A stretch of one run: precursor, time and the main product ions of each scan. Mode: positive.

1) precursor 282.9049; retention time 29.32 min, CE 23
{"ms2": [[74.9043,42],[84.0362,39],[117.9025,42],[161.8573,38],[202.0657,100],[210.1265,47],[228.9650,61]]}

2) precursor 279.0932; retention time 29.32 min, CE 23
{"ms2": [[50.0247,6],[63.0623,5],[228.9566,17],[228.9726,26],[279.0934,100]]}

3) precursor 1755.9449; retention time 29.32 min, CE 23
{"ms2": [[151.1662,52],[186.9750,49],[202.0658,100],[213.5426,42],[228.9653,47],[284.2179,53],[290.9137,50],[454.7862,47],[941.1201,56],[942.8085,51]]}

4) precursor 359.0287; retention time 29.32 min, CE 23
{"ms2": [[152.0095,85],[154.1458,97],[222.8775,90],[271.8188,100]]}

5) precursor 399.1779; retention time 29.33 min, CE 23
{"ms2": [[70.9436,2],[101.0911,2],[130.0562,2],[155.9614,2],[228.9676,4],[399.1775,100]]}

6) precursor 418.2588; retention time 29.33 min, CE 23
{"ms2": [[54.9325,88],[77.9451,98],[79.0911,92],[228.9693,100]]}

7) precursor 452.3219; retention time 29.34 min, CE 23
{"ms2": [[61.9554,47],[87.0070,55],[202.0657,100],[220.2693,40],[228.9692,58],[296.8630,54],[340.2593,50],[373.8674,48]]}

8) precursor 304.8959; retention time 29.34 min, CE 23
{"ms2": [[59.4779,70],[86.6534,62],[91.1202,66],[100.2912,64],[217.6448,67],[228.9636,100]]}

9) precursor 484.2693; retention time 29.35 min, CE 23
{"ms2": [[56.0625,37],[86.9748,34],[104.0783,37],[142.0509,30],[228.9582,51],[228.9716,72],[381.8731,40],[434.9697,37],[484.2761,100]]}

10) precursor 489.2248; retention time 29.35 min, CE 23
{"ms2": [[78.0435,5],[78.0602,5],[90.0960,4],[350.1358,5],[400.9857,5],[489.2251,100]]}

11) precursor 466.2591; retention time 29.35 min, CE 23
{"ms2": [[88.9783,23],[148.1036,17],[176.0882,17],[202.0775,100],[205.0065,18],[228.9680,22],[378.1866,18]]}

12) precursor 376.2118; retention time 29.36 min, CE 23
{"ms2": [[105.9495,26],[146.0477,22],[195.9727,21],[202.0782,100],[207.1034,24],[228.9667,35],[348.4275,28]]}

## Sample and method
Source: Homo sapiens
MS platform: Thermo Orbitrap Exploris 240
Sample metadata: time: 72 hours post infection; treatment: HCMV infection (TB40/E-GFP); material: cultured fibroblast cells; strain: HFF-hTERT fibroblasts; chromatography: Reversed phase; Phenomenex Kinetex C18 (100 x 2.1mm,2.6um); sample source: Primary human fibroblast cells (HFF)
Data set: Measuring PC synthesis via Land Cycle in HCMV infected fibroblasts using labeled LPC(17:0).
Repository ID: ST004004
